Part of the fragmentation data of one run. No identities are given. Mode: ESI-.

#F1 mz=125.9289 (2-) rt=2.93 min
Major (over 10%):
125.9289
Minor (up to 10%):
51.3272	52.9605	53.6079	55.5408	64.1589	77.4388	77.4412	82.5570	84.4728	90.4576	91.0337	91.6331	92.9275	96.1061	127.8671	135.3625	138.0970

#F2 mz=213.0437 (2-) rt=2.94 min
Major (over 10%):
96.9600	213.0441
Minor (up to 10%):
60.0274	65.2155	65.3706	66.4294	74.0385	84.3048	89.8460	114.0600	149.0608	152.3143	185.0378

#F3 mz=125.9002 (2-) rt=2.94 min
Major (over 10%):
125.8999
Minor (up to 10%):
50.4793	51.5653	62.4025	63.9119	70.0454	90.3689	94.8235	97.5351	105.5019	106.0381	117.1447	119.6987	122.0403	138.9856

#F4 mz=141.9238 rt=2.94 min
Major (over 10%):
99.9258	109.9340	141.9238
Minor (up to 10%):
58.0415	59.0133	67.9039	86.0974

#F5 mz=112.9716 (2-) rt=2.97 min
Major (over 10%):
68.9953	112.9716
Minor (up to 10%):
81.9529

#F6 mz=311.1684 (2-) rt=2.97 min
Major (over 10%):
96.9601	264.0911	311.1688
Minor (up to 10%):
91.6320	103.4046	117.4150	121.8507	147.1476	158.1829	160.2106	183.0125	228.8208	260.4000	268.7914	276.7818	308.2149	324.9605	333.0257

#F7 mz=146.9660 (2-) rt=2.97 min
Major (over 10%):
61.9879
Minor (up to 10%):
52.6392	54.9522	61.5033	63.2724	64.3480	71.1376	83.7125	85.3940	89.0749	89.1292	90.1439	93.5060	99.1432	143.9644

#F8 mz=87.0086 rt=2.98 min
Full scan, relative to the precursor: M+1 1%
Major (over 10%):
50.5517	59.5421	61.4942	77.4979	87.0085

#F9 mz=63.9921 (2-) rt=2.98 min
Major (over 10%):
63.9921
Minor (up to 10%):
63.9619

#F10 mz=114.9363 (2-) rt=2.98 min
Major (over 10%):
114.9368
Minor (up to 10%):
53.9085	68.9952	71.0135	71.0499	82.4164	95.9378	97.9314	99.9258

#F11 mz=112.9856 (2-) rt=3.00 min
Major (over 10%):
68.9953
Minor (up to 10%):
81.9528	97.9482

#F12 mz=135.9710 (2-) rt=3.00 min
Major (over 10%):
135.9711
Minor (up to 10%):
80.9649	91.6326	105.9605	109.9420

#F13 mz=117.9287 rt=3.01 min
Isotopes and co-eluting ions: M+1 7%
Major (over 10%):
117.9288
Minor (up to 10%):
85.1181	91.6333	100.9260

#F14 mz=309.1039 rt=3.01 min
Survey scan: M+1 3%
Major (over 10%):
57.0340	161.0246	162.0279	163.0296	251.0669	252.0697	309.1039
Minor (up to 10%):
58.0374	59.0382	83.0135	90.1129	99.0326	117.0347	118.0379	224.0797	225.0826	250.0636	301.0690

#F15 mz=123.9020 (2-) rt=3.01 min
Major (over 10%):
123.9021
Minor (up to 10%):
76.0663	81.7475	139.1311

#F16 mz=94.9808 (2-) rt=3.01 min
Major (over 10%):
79.9571	94.9808
Minor (up to 10%):
61.2996	61.5273	68.9876	74.4889	75.3126	76.9696	99.6288

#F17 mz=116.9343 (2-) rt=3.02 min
Major (over 10%):
99.9258

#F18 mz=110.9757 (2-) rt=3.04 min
Major (over 10%):
110.9758
Minor (up to 10%):
79.9571	80.9649	95.9523

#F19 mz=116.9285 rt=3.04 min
Major (over 10%):
99.9258	116.9286

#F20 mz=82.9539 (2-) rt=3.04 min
Major (over 10%):
82.9539
Minor (up to 10%):
66.9588	91.6324

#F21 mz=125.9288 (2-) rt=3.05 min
Major (over 10%):
125.9289
Minor (up to 10%):
56.8079	64.5992	65.1184	67.6605	71.3078	106.4406	112.8019	120.6639	121.1464	127.8467	129.9539

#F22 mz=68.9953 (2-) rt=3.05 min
Major (over 10%):
68.9953
Minor (up to 10%):
54.2678	55.9606	57.8501	61.8977	62.1743	63.7613	65.7067	66.6799	71.7391	87.9052	89.0331

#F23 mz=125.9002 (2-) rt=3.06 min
Major (over 10%):
125.8999
Minor (up to 10%):
52.8212	59.4468	68.2670	80.0668	81.2942	85.3889	85.5445	85.7253	86.0218	87.8951	89.0681	89.0888	90.0423	90.2527	94.5667	95.2769	99.2633

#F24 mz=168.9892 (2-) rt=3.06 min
Major (over 10%):
110.9756	141.7726	168.9893
Minor (up to 10%):
62.5079	64.9531	67.5713	68.2817	70.6722	70.9933	73.4992	81.2439	105.3191	107.8449	110.6689	113.8407	125.0133	134.4334	186.4680

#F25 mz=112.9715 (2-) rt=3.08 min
Major (over 10%):
68.9953	112.9716
Minor (up to 10%):
81.9529	82.9607	82.9691	97.9480

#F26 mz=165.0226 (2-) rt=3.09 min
Major (over 10%):
96.9601	165.0229
Minor (up to 10%):
55.6436	64.8699	68.3940	95.9524	104.9300	121.0298	143.5582	149.3855	170.0535

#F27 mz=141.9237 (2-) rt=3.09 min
Major (over 10%):
99.9259	109.9340	141.9239
Minor (up to 10%):
55.7299	62.8168	69.3270	71.6234	77.7082	78.9587	81.6434	84.6949	88.8512	93.2772	96.7219	103.2303	105.8717	136.5079	138.6296

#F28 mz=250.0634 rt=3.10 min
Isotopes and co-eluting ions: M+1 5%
Major (over 10%):
87.9067	187.1633	220.9419	250.0633
Minor (up to 10%):
64.9348	85.0493	90.8613	105.0673	158.8158	179.2276

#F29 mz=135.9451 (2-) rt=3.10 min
Major (over 10%):
80.9649	105.9605	109.9419	135.9453

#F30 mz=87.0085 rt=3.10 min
Major (over 10%):
51.1589	53.6743	61.1562	61.7151	66.9449	70.6615	71.4523	76.3553	87.0087

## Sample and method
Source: Mus musculus
MS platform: Thermo Exactive Plus Orbitrap
Sample: genotype: wild type; material: bone marrow-derived macrophages; treatment: cystine starvation; time: 9 h; method: HILIC, negative mode; chromatography: HILIC; XBridge BEH Amide (150 x 2.1mm, 2.5um)
Title: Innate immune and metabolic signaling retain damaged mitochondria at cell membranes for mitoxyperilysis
